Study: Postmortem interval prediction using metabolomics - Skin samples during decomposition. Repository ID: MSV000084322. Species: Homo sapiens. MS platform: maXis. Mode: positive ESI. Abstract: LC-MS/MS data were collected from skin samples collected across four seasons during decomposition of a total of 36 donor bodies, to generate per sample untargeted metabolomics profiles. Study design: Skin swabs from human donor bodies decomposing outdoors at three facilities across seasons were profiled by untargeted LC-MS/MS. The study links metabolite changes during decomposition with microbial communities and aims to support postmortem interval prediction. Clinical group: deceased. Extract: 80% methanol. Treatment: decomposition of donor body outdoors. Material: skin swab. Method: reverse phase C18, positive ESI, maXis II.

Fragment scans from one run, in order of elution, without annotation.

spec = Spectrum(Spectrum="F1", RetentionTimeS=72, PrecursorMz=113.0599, ions=[
    (95.0524, 166),
    (113.0605, 1000)
])

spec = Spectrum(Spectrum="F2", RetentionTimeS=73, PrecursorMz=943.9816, ions=[
    (306.8430, 304),
    (331.8011, 965),
    (339.2094, 429),
    (409.1229, 750),
    (440.9681, 322),
    (453.2146, 429),
    (480.1006, 393),
    (488.8370, 590),
    (518.8915, 322),
    (526.9603, 411),
    (533.2842, 446),
    (574.8698, 1000),
    (587.0862, 893),
    (640.9738, 1000),
    (653.9900, 643),
    (663.2734, 482),
    (751.9403, 840),
    (753.8885, 768)
])

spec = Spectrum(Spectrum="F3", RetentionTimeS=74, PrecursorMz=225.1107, ions=[
    (163.0524, 95),
    (180.1020, 154),
    (185.0826, 90),
    (191.0746, 79),
    (225.1106, 1000)
])

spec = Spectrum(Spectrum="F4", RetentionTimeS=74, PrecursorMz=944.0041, ions=[
    (235.0594, 950),
    (279.9784, 733),
    (303.0760, 533),
    (339.2208, 933),
    (365.1295, 650),
    (383.0658, 783),
    (390.0009, 1000),
    (424.1342, 767),
    (552.1837, 950),
    (636.3128, 483),
    (662.9708, 450),
    (663.2921, 466),
    (691.1255, 883),
    (712.8611, 550),
    (790.6804, 783),
    (794.3305, 816),
    (835.8362, 466),
    (940.4242, 466)
])

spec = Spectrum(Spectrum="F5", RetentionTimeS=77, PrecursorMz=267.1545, ions=[
    (95.0813, 123),
    (99.0461, 165),
    (104.0628, 138),
    (123.0965, 150),
    (143.9977, 54),
    (162.9755, 153),
    (187.0322, 156),
    (209.1969, 165),
    (224.0426, 147),
    (227.0262, 123),
    (245.0217, 93),
    (245.0540, 99),
    (247.0596, 147),
    (247.2485, 171),
    (259.0918, 99),
    (263.0289, 165),
    (265.0637, 102),
    (267.1542, 1000)
])

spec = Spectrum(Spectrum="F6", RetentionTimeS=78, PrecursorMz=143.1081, ions=[
    (97.0577, 109),
    (97.0966, 88),
    (107.0490, 51),
    (125.0570, 123),
    (125.0905, 219),
    (125.8425, 33),
    (143.1089, 1000)
])

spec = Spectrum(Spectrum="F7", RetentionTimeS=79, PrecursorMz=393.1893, ions=[
    (149.0211, 74),
    (149.1354, 38),
    (183.1004, 104),
    (189.0541, 35),
    (215.0627, 50),
    (219.0385, 43),
    (231.0916, 36),
    (233.0267, 87),
    (233.0796, 1000),
    (233.1351, 23),
    (234.0766, 256),
    (234.9956, 32),
    (235.0547, 80),
    (338.2047, 43),
    (347.1765, 36),
    (373.1660, 45),
    (375.1050, 28),
    (385.9140, 83)
])

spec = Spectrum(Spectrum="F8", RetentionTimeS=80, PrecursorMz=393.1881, ions=[
    (143.0914, 45),
    (149.0918, 31),
    (150.0237, 30),
    (183.0560, 40),
    (183.0822, 34),
    (183.1010, 34),
    (205.0751, 32),
    (206.0681, 35),
    (233.0341, 102),
    (233.0776, 1000),
    (234.0809, 224),
    (235.0442, 34),
    (235.0801, 53),
    (257.2524, 32),
    (261.1116, 34),
    (284.9882, 43),
    (329.1867, 35),
    (377.2143, 33)
])

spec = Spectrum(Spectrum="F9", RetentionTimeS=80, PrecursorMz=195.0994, ions=[
    (177.0157, 65),
    (195.1008, 1000)
])

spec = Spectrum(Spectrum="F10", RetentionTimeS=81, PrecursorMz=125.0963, ions=[
    (84.9602, 142),
    (91.0610, 203),
    (125.0933, 1000)
])

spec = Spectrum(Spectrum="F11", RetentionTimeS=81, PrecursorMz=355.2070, ions=[
    (86.0576, 113),
    (165.0848, 74),
    (166.0041, 102),
    (183.0517, 126),
    (183.0988, 1000),
    (184.1045, 106),
    (193.0137, 98),
    (194.0862, 116),
    (197.0392, 171),
    (197.0639, 90),
    (215.0623, 95),
    (227.1061, 118),
    (233.0562, 77),
    (235.0572, 92),
    (248.0208, 69),
    (330.0305, 79),
    (353.2166, 81),
    (355.2088, 79)
])

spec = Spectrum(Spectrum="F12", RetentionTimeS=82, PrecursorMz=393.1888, ions=[
    (150.0254, 27),
    (183.0971, 133),
    (199.0655, 26),
    (217.0627, 31),
    (219.0620, 35),
    (231.0847, 41),
    (232.9961, 32),
    (233.0765, 1000),
    (234.0766, 133),
    (235.0395, 26),
    (236.1448, 23),
    (249.0735, 43),
    (253.0271, 25),
    (253.0526, 24),
    (276.0717, 23),
    (279.1158, 25),
    (315.0874, 32),
    (358.0929, 32)
])

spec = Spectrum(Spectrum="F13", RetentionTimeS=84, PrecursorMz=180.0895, ions=[
    (81.0501, 813),
    (91.0563, 953),
    (127.0081, 1000),
    (133.0901, 922),
    (134.0844, 906),
    (144.1161, 813),
    (162.0868, 969),
    (163.1127, 703)
])

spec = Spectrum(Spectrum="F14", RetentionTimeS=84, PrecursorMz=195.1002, ions=[
    (133.0861, 1000),
    (179.1217, 569),
    (190.9563, 879)
])

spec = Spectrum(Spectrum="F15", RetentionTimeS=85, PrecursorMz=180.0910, ions=[
    (91.0562, 721),
    (105.0306, 538),
    (143.0713, 663),
    (163.0770, 1000),
    (165.0826, 192),
    (173.0304, 317),
    (173.0482, 394)
])

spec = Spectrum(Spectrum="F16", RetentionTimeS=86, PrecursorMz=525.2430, ions=[
    (125.1042, 50),
    (227.0451, 55),
    (244.0997, 49),
    (337.0627, 52),
    (337.1077, 403),
    (338.0508, 71),
    (338.1167, 63),
    (355.0210, 50),
    (359.1882, 52),
    (363.0136, 57),
    (365.0172, 85),
    (365.0639, 89),
    (365.1380, 1000),
    (366.0922, 49),
    (366.1434, 266),
    (409.2116, 68),
    (481.3194, 49),
    (523.1890, 72)
])

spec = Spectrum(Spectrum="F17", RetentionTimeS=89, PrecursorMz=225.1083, ions=[
    (111.9851, 74),
    (136.0722, 163),
    (151.1081, 131),
    (167.1277, 131),
    (171.1152, 185),
    (179.0084, 68),
    (189.1474, 117),
    (193.0106, 131),
    (217.0525, 95),
    (223.0467, 136),
    (225.1082, 1000)
])

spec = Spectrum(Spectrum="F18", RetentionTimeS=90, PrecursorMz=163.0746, ions=[
    (105.0015, 84),
    (105.0332, 331),
    (143.1090, 114),
    (163.0712, 1000)
])

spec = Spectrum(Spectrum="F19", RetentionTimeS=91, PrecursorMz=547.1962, ions=[
    (209.0374, 21),
    (233.0768, 129),
    (234.1014, 24),
    (311.2064, 23),
    (337.0097, 24),
    (337.1039, 1000),
    (338.1081, 393),
    (339.1029, 32),
    (520.9950, 24)
])

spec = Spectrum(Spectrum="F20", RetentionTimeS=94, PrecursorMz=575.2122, ions=[
    (164.9169, 46),
    (195.9706, 45),
    (233.0383, 48),
    (233.0801, 146),
    (261.1106, 378),
    (262.1055, 157),
    (262.1348, 76),
    (337.1046, 826),
    (338.1096, 356),
    (338.2622, 39),
    (365.1337, 1000),
    (366.0857, 73),
    (366.1130, 68),
    (366.1430, 233),
    (367.1529, 91),
    (388.1715, 41),
    (393.1613, 46),
    (413.2690, 51)
])

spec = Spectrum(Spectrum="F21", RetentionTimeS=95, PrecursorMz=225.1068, ions=[
    (95.0906, 169),
    (101.0163, 65),
    (161.0425, 178),
    (209.0756, 295),
    (217.0746, 105),
    (225.1096, 1000)
])

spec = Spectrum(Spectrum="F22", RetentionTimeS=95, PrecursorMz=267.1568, ions=[
    (95.0930, 732),
    (123.1261, 211),
    (173.9847, 929),
    (183.1031, 732),
    (185.1276, 957),
    (192.1875, 774),
    (203.1541, 507),
    (211.0616, 549),
    (234.9001, 676),
    (241.2127, 732),
    (244.0877, 957),
    (245.0368, 1000),
    (247.0741, 606),
    (249.1303, 606),
    (251.1925, 662),
    (257.0196, 423),
    (263.0603, 718)
])

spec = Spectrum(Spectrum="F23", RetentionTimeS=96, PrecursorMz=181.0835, ions=[
    (79.0557, 14),
    (109.0724, 15),
    (141.9553, 20),
    (145.0330, 14),
    (157.9855, 18),
    (159.9637, 14),
    (163.1373, 18),
    (165.0935, 59),
    (177.9782, 34),
    (181.0826, 1000)
])

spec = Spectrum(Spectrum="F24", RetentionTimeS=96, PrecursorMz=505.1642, ions=[
    (122.0362, 1000),
    (151.0423, 728),
    (185.0295, 743),
    (193.0986, 571),
    (229.0454, 628),
    (249.0420, 628),
    (251.0385, 586),
    (295.0568, 728),
    (310.0949, 743),
    (331.2173, 814),
    (335.1577, 614),
    (337.1134, 543),
    (341.1108, 557),
    (345.1697, 714),
    (374.9621, 557),
    (379.0612, 643),
    (380.1653, 543),
    (388.9141, 657)
])

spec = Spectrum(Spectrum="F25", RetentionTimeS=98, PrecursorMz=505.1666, ions=[
    (143.0702, 110),
    (163.0734, 68),
    (201.0032, 57),
    (265.0889, 63),
    (267.0486, 80),
    (267.1410, 68),
    (273.0396, 100),
    (311.0591, 58),
    (337.0646, 87),
    (337.1051, 180),
    (342.1860, 78),
    (343.1102, 77),
    (347.1331, 105),
    (373.1308, 90),
    (381.1035, 107),
    (423.1152, 75),
    (500.1645, 60),
    (505.1665, 1000)
])

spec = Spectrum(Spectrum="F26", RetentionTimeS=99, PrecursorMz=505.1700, ions=[
    (161.9969, 90),
    (163.0619, 107),
    (191.0251, 74),
    (199.0680, 79),
    (221.0634, 95),
    (233.0622, 113),
    (261.1122, 133),
    (283.0668, 84),
    (286.9937, 77),
    (296.1060, 82),
    (334.1762, 81),
    (335.0863, 82),
    (337.0101, 72),
    (337.0949, 140),
    (356.9668, 135),
    (362.1616, 74),
    (381.0868, 86),
    (505.1703, 1000)
])

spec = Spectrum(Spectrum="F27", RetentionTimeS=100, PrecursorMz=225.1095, ions=[
    (101.0596, 312),
    (109.0524, 163),
    (109.0975, 90),
    (113.0931, 236),
    (113.9525, 181),
    (155.0714, 205),
    (167.1059, 132),
    (179.0614, 181),
    (204.8748, 111),
    (207.1869, 59),
    (208.0181, 108),
    (208.7730, 42),
    (209.1023, 153),
    (225.1129, 1000)
])

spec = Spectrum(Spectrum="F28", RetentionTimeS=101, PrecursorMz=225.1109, ions=[
    (109.1028, 1000),
    (146.9760, 697),
    (167.0631, 681),
    (189.1543, 424),
    (190.0955, 636),
    (190.9359, 621),
    (198.1834, 273),
    (207.0791, 545),
    (207.1342, 849),
    (208.0994, 621),
    (209.1203, 621),
    (209.1806, 485)
])

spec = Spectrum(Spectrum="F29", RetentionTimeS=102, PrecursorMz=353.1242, ions=[
    (163.1075, 86),
    (169.0819, 97),
    (181.0566, 74),
    (181.0804, 215),
    (183.0976, 261),
    (183.1420, 130),
    (193.0750, 112),
    (195.0426, 158),
    (195.0683, 261),
    (195.0921, 251),
    (196.0533, 74),
    (209.0710, 133),
    (222.0567, 225),
    (306.9888, 82),
    (315.1120, 128),
    (320.0999, 97),
    (351.2224, 181),
    (353.1191, 1000)
])

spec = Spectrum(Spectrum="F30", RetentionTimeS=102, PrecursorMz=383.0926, ions=[
    (163.0591, 215),
    (167.0467, 183),
    (187.0486, 180),
    (195.0864, 148),
    (211.0983, 169),
    (215.0191, 148),
    (223.0991, 124),
    (225.1023, 357),
    (245.0460, 118),
    (245.0923, 145),
    (247.0379, 202),
    (247.0721, 177),
    (249.0647, 137),
    (254.0672, 145),
    (273.1155, 159),
    (283.0213, 153),
    (299.0741, 180),
    (383.0925, 1000)
])

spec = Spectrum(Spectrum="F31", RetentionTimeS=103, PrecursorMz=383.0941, ions=[
    (105.0291, 90),
    (145.0500, 131),
    (149.0622, 170),
    (183.0953, 226),
    (195.0667, 101),
    (195.0972, 164),
    (221.0430, 109),
    (222.0507, 131),
    (223.0897, 117),
    (225.1132, 329),
    (232.0982, 133),
    (233.0907, 96),
    (245.0426, 170),
    (253.9196, 123),
    (272.0986, 99),
    (365.1357, 115),
    (365.2162, 103),
    (383.0984, 1000)
])

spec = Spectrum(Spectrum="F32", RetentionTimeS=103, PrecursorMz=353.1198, ions=[
    (106.0369, 151),
    (121.0682, 176),
    (167.0879, 173),
    (181.0832, 429),
    (183.1029, 228),
    (193.0665, 170),
    (195.0473, 269),
    (195.0686, 276),
    (195.1045, 410),
    (198.1659, 170),
    (225.1022, 231),
    (231.1543, 269),
    (235.1182, 144),
    (239.0787, 189),
    (254.2149, 160),
    (339.2055, 170),
    (351.2072, 314),
    (353.1155, 1000)
])

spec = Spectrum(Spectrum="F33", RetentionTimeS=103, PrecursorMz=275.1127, ions=[
    (150.0489, 96),
    (153.0613, 143),
    (163.0742, 150),
    (167.1148, 160),
    (187.0923, 99),
    (199.8664, 108),
    (203.0224, 150),
    (204.9799, 136),
    (211.0351, 96),
    (214.1094, 103),
    (235.1322, 122),
    (237.0315, 200),
    (247.0751, 162),
    (251.0276, 103),
    (273.1295, 162),
    (273.3014, 28),
    (275.1131, 1000)
])

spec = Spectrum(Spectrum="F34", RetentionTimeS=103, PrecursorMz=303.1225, ions=[
    (105.0373, 88),
    (137.0230, 84),
    (137.0535, 1000),
    (138.0481, 170),
    (138.0649, 86),
    (163.0893, 106),
    (184.1080, 102),
    (207.0963, 106),
    (213.0788, 132),
    (216.0882, 108),
    (234.0675, 77),
    (235.0584, 137),
    (245.0949, 126),
    (260.9984, 77),
    (270.7046, 84),
    (273.1134, 121),
    (286.1513, 108),
    (291.1429, 121)
])

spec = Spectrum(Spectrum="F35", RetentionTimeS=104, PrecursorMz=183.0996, ions=[
    (158.9763, 41),
    (159.9690, 50),
    (160.9905, 38),
    (164.0635, 36),
    (165.0474, 39),
    (166.0541, 58),
    (166.1264, 19),
    (183.0977, 1000)
])

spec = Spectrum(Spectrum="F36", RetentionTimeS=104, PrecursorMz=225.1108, ions=[
    (91.0487, 110),
    (95.0876, 80),
    (113.0610, 121),
    (125.1012, 97),
    (127.1146, 136),
    (130.0513, 112),
    (133.1131, 26),
    (156.9842, 97),
    (161.0504, 82),
    (179.0713, 108),
    (187.9251, 114),
    (189.1661, 97),
    (207.1262, 149),
    (207.9168, 39),
    (209.0653, 52),
    (223.1003, 157),
    (225.1111, 1000)
])

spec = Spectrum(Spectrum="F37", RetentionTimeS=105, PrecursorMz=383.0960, ions=[
    (84.9057, 647),
    (109.0247, 732),
    (127.0304, 634),
    (151.0958, 586),
    (168.1412, 586),
    (184.1038, 586),
    (209.0727, 671),
    (209.0962, 720),
    (223.0791, 622),
    (224.0865, 671),
    (225.1108, 1000),
    (241.1398, 756),
    (247.0421, 695),
    (267.0387, 647),
    (339.1263, 549),
    (361.0879, 586),
    (371.0860, 720),
    (381.0751, 549)
])

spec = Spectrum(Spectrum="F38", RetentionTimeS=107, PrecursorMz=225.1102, ions=[
    (105.0349, 87),
    (111.0866, 75),
    (114.0623, 96),
    (139.1128, 77),
    (162.0238, 80),
    (165.0980, 80),
    (167.1364, 56),
    (169.0513, 79),
    (189.1230, 59),
    (207.0610, 108),
    (207.0979, 52),
    (207.1258, 73),
    (209.1490, 56),
    (225.1109, 1000)
])

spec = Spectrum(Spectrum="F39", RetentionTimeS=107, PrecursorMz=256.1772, ions=[
    (103.0718, 123),
    (123.1129, 145),
    (125.0946, 153),
    (149.0434, 148),
    (151.0896, 150),
    (153.1303, 153),
    (163.0597, 342),
    (163.0844, 208),
    (185.1666, 123),
    (197.0297, 169),
    (197.0455, 137),
    (210.1496, 150),
    (211.0908, 107),
    (219.2167, 186),
    (221.1126, 101),
    (231.0368, 153),
    (239.1452, 1000),
    (240.1646, 112)
])

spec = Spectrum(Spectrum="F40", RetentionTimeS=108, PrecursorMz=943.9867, ions=[
    (259.0597, 65),
    (295.0406, 101),
    (303.0948, 92),
    (358.1407, 51),
    (480.9925, 119),
    (536.1658, 81),
    (544.0807, 61),
    (627.1275, 70),
    (671.0401, 69),
    (731.3366, 96),
    (755.2513, 51),
    (757.0230, 90),
    (770.9248, 119),
    (773.3028, 65),
    (871.0225, 105),
    (900.8683, 79),
    (902.1061, 56),
    (943.9948, 1000)
])

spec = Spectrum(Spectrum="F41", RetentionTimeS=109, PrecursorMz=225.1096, ions=[
    (127.1104, 35),
    (165.0823, 63),
    (165.1235, 110),
    (167.0375, 58),
    (178.0561, 110),
    (181.0470, 71),
    (191.1812, 88),
    (205.0609, 80),
    (207.0656, 78),
    (209.1542, 53),
    (216.2708, 38),
    (225.1117, 1000)
])

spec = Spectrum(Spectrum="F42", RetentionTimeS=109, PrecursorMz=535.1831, ions=[
    (176.0447, 91),
    (198.0955, 99),
    (225.0968, 76),
    (233.0816, 89),
    (267.1195, 104),
    (321.2409, 143),
    (323.1015, 92),
    (325.1958, 131),
    (326.1496, 88),
    (333.1692, 101),
    (337.0548, 190),
    (337.1062, 829),
    (338.1041, 128),
    (354.1634, 98),
    (365.1088, 114),
    (365.1431, 174),
    (375.0927, 74),
    (535.1792, 1000)
])

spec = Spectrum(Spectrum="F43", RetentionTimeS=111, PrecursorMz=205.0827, ions=[
    (166.8234, 31),
    (187.1253, 89),
    (188.0346, 144),
    (205.0792, 1000)
])

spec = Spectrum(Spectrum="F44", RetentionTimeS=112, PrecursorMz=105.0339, ions=[
    (104.0691, 111),
    (104.0898, 188),
    (104.1063, 181),
    (105.0330, 1000),
    (105.0680, 120)
])

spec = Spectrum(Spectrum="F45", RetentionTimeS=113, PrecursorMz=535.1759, ions=[
    (149.0184, 34),
    (175.0390, 75),
    (225.0981, 35),
    (232.1007, 37),
    (233.0789, 66),
    (281.0990, 32),
    (295.0174, 38),
    (332.0550, 32),
    (337.0684, 54),
    (337.1100, 292),
    (338.0916, 89),
    (356.0504, 34),
    (365.1378, 127),
    (371.0040, 34),
    (373.1263, 108),
    (375.0239, 42),
    (380.9416, 43),
    (535.1723, 1000)
])

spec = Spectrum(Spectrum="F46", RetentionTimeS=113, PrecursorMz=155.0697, ions=[
    (95.0524, 451),
    (96.0837, 475),
    (105.0372, 516),
    (109.1055, 1000),
    (142.0334, 369),
    (142.9962, 385)
])

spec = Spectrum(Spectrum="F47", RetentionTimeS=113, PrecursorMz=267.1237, ions=[
    (93.0708, 221),
    (105.0341, 173),
    (109.0925, 228),
    (149.0526, 152),
    (163.0279, 197),
    (183.0866, 242),
    (185.0445, 225),
    (195.0221, 235),
    (203.0662, 149),
    (209.0791, 214),
    (235.9937, 169),
    (245.0206, 145),
    (248.1292, 208),
    (251.1408, 166),
    (261.0307, 183),
    (263.0689, 180),
    (265.2454, 187),
    (267.1241, 1000)
])

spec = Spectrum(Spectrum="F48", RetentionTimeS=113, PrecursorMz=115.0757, ions=[
    (97.0668, 111),
    (115.0753, 1000)
])

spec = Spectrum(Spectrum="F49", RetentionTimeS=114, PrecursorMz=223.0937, ions=[
    (99.0439, 6),
    (105.0397, 19),
    (133.1012, 20),
    (141.9564, 14),
    (180.0845, 15),
    (183.0670, 22),
    (184.0590, 21),
    (188.1113, 17),
    (195.9621, 18),
    (204.0709, 18),
    (205.0684, 18),
    (205.1355, 19),
    (219.0200, 17),
    (223.0925, 1000)
])

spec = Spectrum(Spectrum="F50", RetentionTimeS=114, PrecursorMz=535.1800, ions=[
    (156.1183, 57),
    (187.0273, 47),
    (223.0847, 65),
    (225.0935, 57),
    (225.1065, 60),
    (231.0745, 52),
    (271.0489, 46),
    (286.9396, 54),
    (325.1614, 55),
    (337.1040, 1000),
    (338.0951, 219),
    (339.1082, 68),
    (365.1334, 60),
    (371.1397, 50),
    (373.1296, 46),
    (403.1113, 48),
    (497.1324, 57),
    (535.1805, 543)
])

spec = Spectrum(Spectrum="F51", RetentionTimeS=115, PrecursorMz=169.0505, ions=[
    (97.1012, 721),
    (107.0513, 516),
    (109.0341, 688),
    (110.9989, 409),
    (111.0481, 613),
    (141.0290, 807),
    (141.0592, 1000),
    (154.0819, 269),
    (163.0762, 430)
])

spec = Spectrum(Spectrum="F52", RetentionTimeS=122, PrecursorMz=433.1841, ions=[
    (118.0864, 42),
    (123.0498, 36),
    (123.0856, 51),
    (207.0612, 56),
    (223.0913, 206),
    (224.1055, 47),
    (225.1082, 109),
    (229.0733, 45),
    (231.0759, 50),
    (233.0772, 1000),
    (233.1192, 37),
    (234.0717, 115),
    (234.0950, 67),
    (261.1014, 37),
    (265.1527, 47),
    (271.1079, 48),
    (272.1488, 61),
    (273.1014, 37)
])

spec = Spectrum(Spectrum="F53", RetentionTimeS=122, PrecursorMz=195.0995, ions=[
    (95.0857, 97),
    (149.0596, 76),
    (165.0265, 38),
    (176.1030, 87),
    (178.1736, 85),
    (179.1234, 113),
    (187.1810, 25),
    (195.0969, 1000)
])

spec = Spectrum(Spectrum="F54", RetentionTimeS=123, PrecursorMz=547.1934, ions=[
    (155.0685, 21),
    (229.9145, 21),
    (233.0766, 117),
    (234.0536, 26),
    (234.0802, 28),
    (234.1794, 23),
    (235.0091, 27),
    (257.1314, 20),
    (337.0301, 63),
    (337.1035, 1000),
    (338.0168, 20),
    (338.1026, 236),
    (339.1079, 21),
    (526.1761, 20)
])

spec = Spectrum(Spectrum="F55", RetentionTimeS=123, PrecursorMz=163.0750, ions=[
    (105.0333, 180),
    (163.0760, 1000)
])

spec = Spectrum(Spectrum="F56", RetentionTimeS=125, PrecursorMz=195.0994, ions=[
    (151.1260, 175),
    (177.1179, 157),
    (179.1301, 261),
    (195.0962, 1000)
])

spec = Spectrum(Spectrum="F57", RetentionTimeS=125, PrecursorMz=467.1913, ions=[
    (167.0714, 31),
    (190.1417, 32),
    (195.0281, 42),
    (223.0374, 53),
    (223.0957, 39),
    (225.0557, 46),
    (233.0780, 34),
    (237.1128, 50),
    (247.0619, 50),
    (253.0583, 33),
    (255.0951, 54),
    (267.1602, 33),
    (305.0984, 54),
    (319.2274, 43),
    (367.1576, 36),
    (404.1668, 33),
    (449.1758, 92),
    (467.1904, 1000)
])

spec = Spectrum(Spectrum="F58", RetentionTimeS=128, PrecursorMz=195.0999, ions=[
    (93.0717, 72),
    (135.0837, 73),
    (136.9297, 106),
    (156.9768, 67),
    (161.0581, 106),
    (163.0140, 70),
    (168.0694, 67),
    (179.0986, 118),
    (195.0985, 1000)
])

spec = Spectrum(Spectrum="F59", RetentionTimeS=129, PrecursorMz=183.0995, ions=[
    (104.9957, 57),
    (107.0874, 59),
    (107.9447, 44),
    (110.0399, 71),
    (123.0433, 64),
    (123.0876, 40),
    (137.0792, 98),
    (137.0918, 115),
    (137.1375, 56),
    (139.1057, 62),
    (147.0831, 45),
    (153.0539, 48),
    (154.0535, 42),
    (159.9289, 52),
    (159.9660, 121),
    (165.0212, 59),
    (165.0920, 216),
    (183.0990, 1000)
])

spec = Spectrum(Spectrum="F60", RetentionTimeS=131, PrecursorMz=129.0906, ions=[
    (87.0728, 65),
    (111.0784, 471),
    (129.0886, 1000)
])
